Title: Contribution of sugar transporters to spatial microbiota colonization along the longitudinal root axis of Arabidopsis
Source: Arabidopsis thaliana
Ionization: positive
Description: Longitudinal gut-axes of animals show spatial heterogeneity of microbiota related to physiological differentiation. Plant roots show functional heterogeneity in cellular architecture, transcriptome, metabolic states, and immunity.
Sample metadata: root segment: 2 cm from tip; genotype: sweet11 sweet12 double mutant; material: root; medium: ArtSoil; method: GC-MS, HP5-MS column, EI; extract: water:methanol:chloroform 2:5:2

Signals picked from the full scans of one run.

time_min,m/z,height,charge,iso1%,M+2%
16.26,341.1,1.7e3,-,-,-
16.27,358.1,4.0e3,1,32,10
16.27,429.1,1.3e3,1,41,-
16.27,232.1,8.4e3,1,27,-
16.29,131.0,8.3e3,-,-,-
16.35,85.0,1.3e3,-,-,-
16.35,129.0,2.5e3,-,-,-
16.36,117.0,4.5e3,-,-,-
16.36,327.2,4.3e3,1,32,-
16.36,132.0,2.5e3,-,-,-
16.36,145.0,1.5e3,-,-,-
16.41,361.2,2.6e3,-,-,-
16.43,157.0,1.8e3,-,-,-
16.43,103.0,3.5e3,-,-,-
16.43,89.0,1.5e3,-,-,-
16.44,205.1,5.4e3,-,-,-
16.44,206.1,1.8e3,-,-,-
16.44,262.1,1.5e3,-,-,-
16.44,97.0,2.1e3,-,-,-
16.44,83.0,1.5e3,-,-,-
16.46,357.1,1.5e3,-,-,-
16.48,290.1,3.0e3,-,-,-
16.50,316.1,8.8e3,1,35,15
16.50,217.1,7.9e3,-,-,-
16.50,202.0,3.5e3,1,23,-
16.50,301.1,3.4e3,1,30,11
16.50,218.0,2.6e3,-,-,-
16.50,230.0,1.5e3,-,-,-
16.54,204.0,2.2e3,-,-,-
16.59,97.0,2.3e3,-,-,-
16.59,157.1,6.1e3,1,14,-
16.59,126.0,4.0e3,-,-,-
16.59,139.0,3.0e3,-,-,-
16.59,155.0,2.7e3,-,-,-
16.59,83.0,1.9e3,-,-,-
16.59,111.0,1.9e3,-,-,-
16.59,229.1,1.7e3,-,-,-
16.60,96.0,1.6e3,-,-,-
16.64,205.0,3.1e3,-,-,-
16.64,319.1,4.3e3,-,-,-
16.64,320.1,1.6e3,-,-,-
16.64,257.1,1.7e3,-,-,-
16.68,221.0,3.4e3,1,23,19
16.68,295.0,1.5e3,-,-,-
16.69,143.0,1.6e3,-,-,-
16.69,139.1,4.7e3,1,14,-
16.69,229.1,3.6e3,1,24,-
16.69,155.0,3.4e3,-,-,-
16.69,111.0,2.9e3,-,-,-
16.69,125.1,1.6e3,-,-,-
16.69,113.0,1.4e3,-,-,-
16.69,126.0,5.5e3,-,-,-
16.69,83.0,2.4e3,-,-,-
16.69,231.1,1.6e3,-,-,-
16.69,247.1,1.5e3,1,24,-
16.69,201.1,1.4e3,-,-,-
16.70,157.1,8.6e3,1,15,9
16.70,97.1,4.1e3,-,-,-
16.73,99.0,2.1e3,-,-,-
16.74,71.1,3.6e3,-,-,-
16.74,85.1,3.3e3,-,-,-
16.75,146.0,1.3e3,-,-,-
16.75,218.0,3.0e3,-,-,-
16.78,221.1,1.8e3,-,-,-
16.86,157.1,6.1e3,1,20,-
16.86,229.1,2.9e3,-,-,-
16.86,111.0,2.3e3,-,-,-
16.86,179.1,1.7e3,-,-,-
16.86,81.1,7.9e3,-,-,-
16.86,95.1,6.9e3,-,-,-
16.86,96.0,5.5e3,-,-,-
16.86,150.1,4.6e3,-,-,-
16.86,97.0,4.4e3,-,-,-
16.86,82.1,4.2e3,-,-,-
16.86,83.0,4.2e3,-,-,-
16.86,121.1,3.5e3,-,-,-
16.86,68.1,3.2e3,-,-,-
16.86,178.1,3.2e3,-,-,-
16.86,155.0,3.1e3,-,-,-
16.86,94.0,2.9e3,-,-,-
16.86,139.1,2.7e3,-,-,-
16.86,136.0,2.5e3,-,-,-
16.86,123.1,2.4e3,-,-,-
16.86,137.0,2.2e3,-,-,-
16.86,164.0,1.8e3,-,-,-
16.86,124.1,1.8e3,-,-,-
16.86,201.1,1.7e3,-,-,-
16.86,151.0,1.7e3,-,-,-
16.86,138.1,1.4e3,-,-,-
16.86,213.0,1.4e3,-,-,-
16.86,262.2,5.7e3,1,28,-
16.86,109.1,4.8e3,-,-,-
16.86,110.0,3.2e3,-,-,-
16.86,220.1,2.3e3,-,-,-
16.86,122.1,2.2e3,-,-,-
16.86,163.0,1.6e3,-,-,-
16.86,177.0,1.4e3,-,-,-
16.86,165.0,1.3e3,-,-,-
16.89,339.3,1.1e4,1,25,-
16.89,117.0,1.0e4,-,-,-
16.89,199.1,2.5e3,-,-,-
16.89,84.0,2.5e3,-,-,-
16.89,98.0,2.4e3,-,-,-
16.89,264.2,1.9e3,-,-,-
16.89,180.1,1.3e3,-,-,-
16.91,314.2,9.7e3,1,31,9
16.91,130.0,2.0e3,-,-,-
16.91,160.0,1.9e3,-,-,-
16.91,81.1,7.8e3,-,-,-
16.91,146.0,1.9e3,-,-,-
16.91,164.1,1.6e3,-,-,-
16.91,187.0,1.6e3,-,-,-
16.91,178.1,1.4e3,-,-,-
16.91,120.0,1.4e3,-,-,-
16.92,93.1,8.7e3,-,-,-
16.92,67.0,8.3e3,-,-,-
16.92,108.0,8.1e3,-,-,-
16.92,131.0,7.4e3,-,-,-
16.92,335.2,6.5e3,1,28,26
16.92,80.0,6.4e3,-,-,-
16.92,107.0,6.3e3,-,-,-
16.92,135.1,5.9e3,-,-,-
16.92,145.0,5.7e3,-,-,-
16.92,121.1,5.6e3,-,-,-
16.92,91.0,5.6e3,-,-,-
16.92,94.1,4.9e3,-,-,-
16.92,119.0,3.8e3,-,-,-
16.92,122.1,3.6e3,-,-,-
16.92,105.0,3.2e3,-,-,-
16.92,173.1,2.6e3,-,-,-
16.92,118.0,2.2e3,-,-,-
16.92,218.0,2.1e3,-,-,-
16.92,350.2,1.9e3,1,32,-
16.92,92.0,1.9e3,-,-,-
16.92,243.0,1.8e3,-,-,-
16.92,161.0,1.8e3,-,-,-
16.92,106.0,1.7e3,-,-,-
16.92,143.0,1.7e3,-,-,-
16.92,177.0,1.5e3,-,-,-
16.92,175.0,1.4e3,-,-,-
16.92,192.0,1.3e3,-,-,-
16.92,136.1,3.3e3,-,-,-
16.92,163.0,2.7e3,-,-,-
16.92,150.0,2.5e3,-,-,-
16.92,60.9,1.7e3,-,-,-
16.92,159.0,1.5e3,-,-,-
16.92,357.0,1.4e3,-,-,-
16.92,162.0,1.3e3,-,-,-
16.92,129.0,9.4e3,-,-,-
16.92,134.0,2.3e3,-,-,-
16.92,299.0,1.6e3,-,-,-
16.92,99.0,1.4e3,-,-,-
16.93,116.0,1.8e3,-,-,-
16.93,132.0,2.7e3,-,-,-
16.93,101.0,2.0e3,-,-,-
16.93,185.0,1.9e3,-,-,-
16.93,339.3,8.3e3,-,-,-
16.93,222.1,2.2e3,-,-,-
16.96,262.1,2.4e3,1,29,-
16.96,217.1,7.3e3,-,-,-
16.96,394.1,2.3e3,-,-,-
16.96,336.0,1.4e3,-,-,-
16.97,103.0,3.5e3,-,-,-
16.97,189.0,2.2e3,-,-,-
16.97,305.1,2.0e3,-,-,-
16.97,393.1,1.9e3,-,-,-
16.97,204.0,1.6e3,-,-,-
16.97,221.0,1.6e3,-,-,-
16.97,202.0,1.6e3,-,-,-
16.97,89.0,1.5e3,-,-,-
16.97,365.1,1.4e3,-,-,-
16.97,364.2,2.7e3,-,-,-
16.99,171.1,3.1e3,-,-,-
16.99,151.0,1.7e3,-,-,-
16.99,372.2,6.9e3,1,38,17
17.05,87.0,2.9e3,-,-,-
17.05,105.0,9.5e3,-,-,-
17.05,61.0,9.5e3,1,8,10
17.05,96.1,6.1e3,-,-,-
17.05,82.1,4.7e3,-,-,-
17.05,107.0,4.6e3,-,-,-
17.05,91.0,3.8e3,-,-,-
17.05,126.1,3.6e3,-,-,-
17.05,139.1,2.9e3,-,-,-
17.05,167.1,2.6e3,-,-,-
17.05,200.1,1.7e3,-,-,-
17.05,256.1,1.7e3,-,-,-
17.05,175.0,1.3e3,-,-,-
17.05,72.1,1.1e4,-,-,-
17.05,109.1,1.1e4,-,-,-
17.05,241.1,1.0e4,-,-,-
17.05,85.1,9.8e3,-,-,-
17.05,215.1,9.6e3,1,24,-
17.05,89.0,9.6e3,-,-,-
17.05,135.1,9.3e3,1,10,21
17.05,99.0,8.6e3,-,-,-
17.05,327.2,8.6e3,1,30,-
17.05,112.0,8.4e3,-,-,-
17.05,70.1,8.3e3,-,-,-
17.05,188.1,7.5e3,-,-,-
17.05,229.1,6.1e3,-,-,-
17.05,121.1,6.0e3,1,17,-
17.05,199.1,5.9e3,-,-,-
17.05,173.1,5.7e3,-,-,-
17.05,93.0,5.4e3,-,-,-
17.05,174.1,5.3e3,-,-,-
17.05,157.1,5.3e3,-,-,-
17.05,154.1,5.3e3,-,-,-
17.05,101.0,5.1e3,-,-,-
17.05,223.2,5.1e3,-,-,-
17.05,285.2,5.0e3,-,-,-
17.05,283.2,4.9e3,1,23,-
17.05,125.1,4.8e3,-,-,-
17.05,244.1,4.6e3,-,-,-
17.05,355.3,4.6e3,-,-,-
17.05,68.1,4.1e3,-,-,-
17.05,123.1,4.0e3,-,-,-
17.05,269.1,3.9e3,-,-,-
17.05,86.0,3.2e3,-,-,-
17.05,113.0,3.0e3,-,-,-
17.05,210.2,3.0e3,-,-,-
17.05,339.2,3.0e3,-,-,-
17.05,189.1,2.8e3,-,-,-
17.05,168.1,2.4e3,-,-,-
17.05,153.1,2.4e3,-,-,-
17.05,141.1,2.3e3,-,-,-
17.05,312.3,2.2e3,-,-,-
17.05,106.0,2.0e3,-,-,-
17.05,88.0,1.9e3,-,-,-
17.05,224.1,1.9e3,-,-,-
17.05,94.0,1.8e3,-,-,-
17.05,163.0,1.8e3,-,-,-
17.05,286.1,1.7e3,-,-,-
17.05,237.1,1.6e3,-,-,-
17.05,124.0,1.6e3,-,-,-
17.05,325.2,1.6e3,-,-,-
17.05,247.1,1.3e3,-,-,-
17.05,102.0,1.3e3,-,-,-
17.06,311.2,5.8e3,-,-,-
17.06,213.1,5.3e3,1,21,-
17.06,203.1,5.3e3,-,-,-
17.06,115.0,4.3e3,-,-,-
17.06,110.1,2.6e3,-,-,-
17.06,140.0,2.4e3,-,-,-
17.06,90.0,1.5e3,-,-,-
17.06,266.2,1.7e3,-,-,-
17.07,291.1,3.1e3,-,-,-
17.08,292.0,1.5e3,-,-,-
17.09,204.1,5.7e3,-,-,-
17.09,225.0,3.3e3,-,-,-
17.09,383.1,2.2e3,1,35,-
17.09,267.0,1.6e3,-,-,-
17.09,395.1,1.4e3,-,-,-
17.09,398.1,7.8e3,1,36,18
17.09,217.1,7.7e3,-,-,-
17.09,270.1,6.4e3,-,-,-
17.09,369.1,6.4e3,-,-,-
17.09,318.1,5.1e3,-,-,-
17.09,239.0,4.7e3,-,-,-
17.09,305.1,4.5e3,-,-,-
17.09,407.1,3.5e3,-,-,-
17.09,181.0,3.1e3,-,-,-
17.09,433.2,2.7e3,1,43,29
17.09,497.1,2.7e3,1,38,-
17.09,142.0,2.3e3,-,-,-
17.09,319.1,1.9e3,-,-,-
17.09,367.0,1.8e3,-,-,-
17.09,254.0,1.4e3,-,-,-
17.09,280.0,1.4e3,-,-,-
17.09,151.0,1.4e3,-,-,-
17.09,240.0,1.4e3,-,-,-
17.09,255.1,8.5e3,1,29,-
17.09,422.1,8.0e3,-,-,-
17.09,587.3,6.8e3,1,55,-
17.09,345.1,4.8e3,-,-,-
17.09,370.1,3.7e3,1,39,17
17.09,423.1,3.7e3,1,42,19
17.09,373.0,3.5e3,1,34,21
17.09,394.1,3.0e3,-,-,-
17.09,169.0,2.8e3,-,-,-
17.09,245.0,2.7e3,-,-,-
17.09,308.0,2.5e3,1,34,18
17.09,432.2,2.4e3,-,-,-
17.09,389.1,2.3e3,1,35,-
17.09,205.0,2.2e3,-,-,-
17.09,231.0,1.6e3,-,-,-
17.09,197.0,1.6e3,-,-,-
17.09,408.0,1.6e3,-,-,-
17.09,388.1,1.5e3,-,-,-
17.09,381.0,1.5e3,-,-,-
17.09,333.1,1.4e3,-,-,-
17.09,332.0,1.4e3,-,-,-
17.09,360.0,1.3e3,-,-,-
17.09,170.0,1.3e3,-,-,-
17.09,226.0,1.3e3,-,-,-
17.10,387.1,3.0e3,-,-,-
17.10,306.1,2.2e3,-,-,-
17.10,190.0,1.7e3,-,-,-
17.10,469.1,1.3e3,-,-,-
17.10,230.1,4.8e3,-,-,-
17.10,331.1,2.1e3,-,-,-
17.11,139.0,1.8e3,-,-,-
17.12,100.0,5.7e3,-,-,-
17.12,115.0,4.9e3,-,-,-
17.12,155.0,3.8e3,-,-,-
17.12,157.0,3.5e3,-,-,-
17.12,274.1,3.0e3,-,-,-
17.12,253.0,2.7e3,-,-,-
17.12,426.2,2.4e3,1,38,26
17.12,346.1,2.2e3,-,-,-
17.12,158.0,2.0e3,-,-,-
17.12,195.0,1.9e3,-,-,-
17.12,102.0,1.5e3,-,-,-
17.12,219.0,1.4e3,-,-,-
17.12,218.1,4.2e3,-,-,-
17.12,326.1,4.1e3,-,-,-
17.12,210.0,3.7e3,-,-,-
17.12,259.1,3.6e3,-,-,-
17.12,324.1,3.5e3,-,-,-
17.12,516.2,3.2e3,1,49,30
17.12,188.0,2.3e3,-,-,-
17.12,488.2,2.0e3,-,-,-
17.12,172.0,1.6e3,-,-,-
17.12,347.1,1.5e3,-,-,-
17.12,232.1,1.5e3,-,-,-
17.12,182.1,1.5e3,-,-,-
17.12,140.0,1.4e3,-,-,-
17.12,489.2,1.3e3,-,-,-
17.12,179.1,3.5e3,-,-,-
17.12,297.1,3.4e3,-,-,-
17.12,216.0,2.8e3,-,-,-
17.12,154.0,2.8e3,-,-,-
17.12,114.0,2.0e3,-,-,-
17.12,531.3,1.4e3,1,39,19
17.12,252.0,1.4e3,-,-,-
17.12,260.1,1.3e3,-,-,-
17.18,88.9,1.3e3,-,-,-
17.19,365.1,1.8e3,-,-,-
17.19,103.0,1.0e4,1,13,-
17.19,172.0,3.9e3,-,-,-
17.19,335.1,3.8e3,1,34,-
17.19,394.2,3.3e3,1,43,26
17.19,393.2,2.3e3,-,-,-
17.19,173.0,1.8e3,-,-,-
17.19,235.0,1.6e3,-,-,-
17.19,306.1,1.4e3,-,-,-
17.19,277.1,1.3e3,-,-,-
17.19,231.0,1.3e3,-,-,-
17.20,334.1,8.1e3,-,-,-
17.20,364.1,2.6e3,-,-,-
17.20,305.1,2.6e3,-,-,-
17.20,189.0,2.5e3,-,-,-
17.20,221.0,2.0e3,-,-,-
17.20,262.0,1.3e3,-,-,-
17.20,177.0,1.3e3,-,-,-
17.27,253.0,3.0e3,-,-,-
17.29,266.9,1.4e3,-,-,-
17.29,429.1,6.6e3,1,42,30
17.29,355.1,6.6e3,1,36,23
17.29,281.0,5.7e3,1,27,-
17.29,221.1,5.2e3,1,25,15
17.29,341.0,1.8e3,-,-,-
17.29,295.1,1.6e3,-,-,-
17.31,144.0,1.4e3,-,-,-
17.32,70.0,2.3e3,-,-,-
17.33,284.1,5.3e3,1,22,5
17.33,123.0,1.3e3,-,-,-
17.33,152.1,1.9e3,-,-,-
17.35,126.0,1.4e3,-,-,-
17.38,331.1,1.9e3,-,-,-
17.38,218.1,8.8e3,1,23,11
17.39,101.0,1.9e3,-,-,-
17.39,117.0,7.2e3,1,17,-
17.39,116.0,3.3e3,-,-,-
17.39,161.0,1.8e3,-,-,-
17.42,71.1,2.7e3,-,-,-
17.42,85.1,2.4e3,-,-,-
17.42,99.0,1.4e3,-,-,-
17.44,96.0,1.7e3,-,-,-
17.52,96.0,1.4e3,-,-,-
17.57,85.0,1.7e3,-,-,-
17.58,98.0,2.4e3,-,-,-
17.59,218.0,1.6e3,-,-,-
17.61,290.1,5.0e3,1,32,-
17.61,205.1,2.6e3,-,-,-
17.61,319.1,2.3e3,-,-,-
17.62,342.1,1.7e3,-,-,-
17.62,165.0,1.4e3,-,-,-
17.63,156.0,1.6e3,-,-,-
17.63,98.0,1.9e3,-,-,-
17.66,131.0,7.6e3,1,18,-
17.69,221.0,3.1e3,1,26,20
17.69,204.0,2.4e3,-,-,-
17.70,295.1,1.4e3,-,-,-
17.73,245.1,1.5e3,1,23,-
17.80,204.0,3.3e3,-,-,-
17.82,459.1,1.4e3,1,35,-
17.82,217.1,8.6e3,1,26,16
17.82,89.0,1.6e3,-,-,-
17.82,205.0,1.4e3,-,-,-
